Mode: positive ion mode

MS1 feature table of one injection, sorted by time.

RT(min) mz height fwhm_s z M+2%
15.36 138.984 2.1e1 6 - -
15.36 482.478 2.0e1 4 - -
15.36 701.669 9.1e0 5 - -
15.36 153.138 6.1e0 5 - -
15.38 620.621 4.3e1 11 1 -
15.38 524.524 3.4e1 6 - -
15.38 125.972 9.1e0 4 - -
15.39 532.497 2.0e1 4 - -
15.39 691.698 1.4e1 4 - -
15.39 637.320 1.1e1 10 - -
15.39 478.453 1.0e1 4 - -
15.40 635.643 1.8e1 19 - -
15.40 258.918 1.8e1 4 - -
15.40 589.562 1.7e1 3 - -
15.40 241.900 1.6e1 6 - -
15.40 273.175 1.5e1 6 - -
15.40 155.005 6.1e0 4 - -
15.41 676.675 3.1e1 5 - -
15.41 644.628 2.2e1 6 - -
15.41 167.996 1.5e1 4 - -
15.41 543.583 7.1e0 4 - -
15.42 101.514 3.7e1 7 - -
15.42 650.670 3.1e1 5 - -
15.42 142.996 3.1e1 4 - -
15.42 596.615 3.0e1 3 - -
15.42 591.580 2.9e1 6 - -
15.42 609.611 2.0e1 3 - -
15.42 105.958 8.0e0 4 - -
15.42 536.525 4.3e1 4 - -
15.42 508.497 3.0e1 13 - -
15.42 532.511 2.3e1 4 - -
15.42 666.699 2.1e1 3 - -
15.42 690.689 1.6e1 6 - -
15.42 584.509 1.6e1 5 - -
15.42 102.512 1.1e1 19 - -
15.43 658.644 3.3e1 3 - -
15.43 638.668 2.6e1 6 - -
15.43 117.967 2.5e1 10 - -
15.43 506.489 1.9e1 9 - -
15.43 651.651 1.6e1 4 - -
15.43 295.905 9.1e0 6 - -
15.43 687.676 7.1e0 4 - -
15.44 594.599 3.4e1 19 - -
15.44 114.021 2.4e1 8 - -
15.44 470.480 1.9e1 3 - -
15.44 656.610 1.7e1 4 - -
15.44 492.470 1.6e1 6 - -
15.44 136.029 1.0e1 3 - -
15.44 639.176 9.1e0 4 - -
15.44 170.097 7.1e0 4 - -
15.45 562.544 4.2e1 16 - -
15.45 588.565 2.9e1 5 - -
15.45 165.997 2.8e1 7 - -
15.45 556.580 1.1e1 5 - -
15.45 201.023 8.1e0 3 - -
15.45 158.992 7.1e0 4 - -
15.46 284.921 4.1e1 6 - -
15.46 606.616 3.1e1 3 - -
15.46 143.000 2.6e1 4 - -
15.46 113.969 1.7e1 4 - -
15.46 603.572 1.6e1 6 - -
15.46 301.151 7.1e0 6 - -
15.46 112.965 6.1e0 3 - -
15.47 145.962 4.1e1 8 - -
15.47 548.529 4.1e1 6 - -
15.47 608.631 3.3e1 4 - -
15.47 560.524 3.1e1 8 - -
15.47 494.474 2.0e1 4 - -
15.47 555.580 1.8e1 5 - -
15.47 689.679 1.3e1 5 - -
15.47 655.602 1.0e1 4 - -
15.48 524.539 4.1e1 6 - -
15.48 576.567 3.7e1 9 - -
15.48 676.699 3.7e1 4 - -
15.48 928.270 1.6e1 6 - -
15.48 503.464 5.1e0 7 - -
15.49 590.578 4.0e1 9 - -
15.49 662.657 3.1e1 6 - -
15.49 616.571 2.5e1 5 - -
15.49 715.214 2.2e1 8 - -
15.49 623.647 2.2e1 3 - -
15.49 113.525 1.0e1 4 - -
15.49 490.459 7.1e0 3 - -
15.49 157.089 7.1e0 5 - -
15.50 526.543 3.8e1 5 - -
15.50 548.537 3.6e1 5 - -
15.50 660.664 2.4e1 4 - -
15.50 274.907 1.3e1 2 - -
15.50 478.461 1.3e1 4 - -
15.50 136.026 1.0e1 6 - -
15.51 646.636 3.4e1 12 - -
15.51 113.979 8.1e0 4 - -
15.52 146.988 3.1e1 12 - -
15.52 138.985 3.0e1 8 - -
15.52 165.994 2.9e1 5 - -
15.52 575.545 2.0e1 4 - -
15.52 558.522 1.9e1 10 - -
15.52 102.130 1.8e1 5 - -
15.52 704.715 1.7e1 5 - -
15.52 595.595 1.7e1 3 - -
15.52 645.627 1.5e1 3 - -
15.52 716.221 1.1e1 5 - -
15.53 602.576 3.4e1 7 - -
15.53 525.532 2.4e1 3 - -
15.53 570.598 2.2e1 5 - -
15.53 413.289 1.8e1 2 - -
15.53 101.969 1.5e1 4 - -
15.53 601.557 1.4e1 5 - -
15.53 105.958 8.1e0 3 - -
15.53 582.602 3.5e1 3 - -
15.53 664.671 3.1e1 5 - -
15.53 615.560 1.4e1 3 - -
15.53 514.531 1.3e1 4 - -
15.54 537.536 2.5e1 11 - -
15.54 651.669 1.9e1 7 - -
15.54 690.714 1.4e1 4 - -
15.54 180.972 6.4e0 4 - -
15.55 670.650 2.0e1 9 - -
15.55 715.199 1.9e1 5 - -
15.55 645.635 1.6e1 4 - -
15.55 611.651 1.6e1 4 - -
15.56 284.921 3.5e1 4 - -
15.56 636.641 3.4e1 7 - -
15.56 496.488 3.2e1 4 - -
15.56 165.998 3.0e1 12 - -
15.56 714.680 1.2e1 5 - -
15.56 153.133 4.7e0 5 - -
15.57 524.526 4.3e1 11 - -
15.57 590.566 4.1e1 4 - -
15.57 676.685 2.9e1 6 - -
15.57 565.565 2.5e1 4 - -
15.57 170.100 1.3e1 3 - -
15.57 124.093 6.1e0 5 - -
15.58 568.591 4.2e1 9 - -
15.58 618.600 3.1e1 3 - -
15.58 166.001 2.8e1 6 - -
15.58 498.521 2.7e1 7 - -
15.58 102.095 1.5e1 11 - -
15.58 691.703 1.3e1 4 - -
15.58 115.970 4.3e1 14 - -
15.58 562.543 3.6e1 4 - -
15.58 548.534 3.6e1 2 - -
15.58 256.924 1.6e1 8 - -
15.58 480.454 1.6e1 7 - -
15.58 102.135 1.6e1 5 - -
15.58 684.659 1.5e1 3 - -
15.58 137.970 1.5e1 3 - -
15.58 273.172 1.3e1 6 - -
15.59 591.580 2.5e1 4 - -
15.59 520.504 2.3e1 4 - -
15.59 589.574 2.0e1 5 - -
15.59 680.703 1.6e1 5 - -
15.59 117.960 1.0e1 3 - -
15.60 636.655 4.3e1 8 - -
15.60 604.585 3.7e1 7 - -
15.60 512.529 2.8e1 10 1 -
15.60 596.628 2.7e1 4 - -
15.60 577.557 2.3e1 6 - -
15.60 561.527 2.1e1 6 - -
15.60 100.966 1.2e1 5 - -
15.60 113.973 1.1e1 5 - -
15.60 730.719 1.0e1 5 - -
15.61 534.515 3.9e1 25 - -
15.61 577.568 3.2e1 5 - -
15.61 595.616 2.8e1 4 - -
15.61 672.656 2.8e1 6 - -
15.61 523.527 2.1e1 3 - -
15.61 698.663 1.8e1 4 - -
15.61 472.490 1.3e1 7 - -
15.62 560.532 3.6e1 9 - -
15.62 623.662 2.3e1 3 - -
15.62 677.690 1.8e1 4 - -
15.62 183.970 1.5e1 4 - -
15.62 487.377 1.2e1 4 - -
15.63 496.501 2.9e1 6 - -
15.63 102.131 2.5e1 6 - -
15.63 525.522 2.2e1 5 - -
15.63 497.497 1.4e1 4 - -
15.63 728.692 1.2e1 6 - -
15.63 170.106 9.1e0 2 - -
15.64 660.645 3.5e1 10 - -
15.64 512.536 2.6e1 4 - -
15.64 659.635 2.1e1 7 - -
15.64 631.621 1.9e1 4 - -
15.64 244.896 1.5e1 5 - -
15.64 640.171 6.1e0 3 - -
15.64 727.726 6.1e0 5 - -
15.64 402.827 5.6e0 6 - -
15.64 524.536 4.4e1 4 - -
15.64 618.621 3.4e1 4 - -
15.64 589.556 2.1e1 6 - -
15.64 595.624 2.1e1 3 - -
15.64 558.518 1.8e1 6 - -
15.64 732.765 9.1e0 3 - -
15.64 171.154 8.3e0 4 - -
15.65 284.925 3.4e1 7 - -
15.65 628.588 2.3e1 6 - -
15.65 688.678 2.2e1 6 - -
15.65 621.634 1.9e1 4 - -
15.65 114.018 1.6e1 6 - -
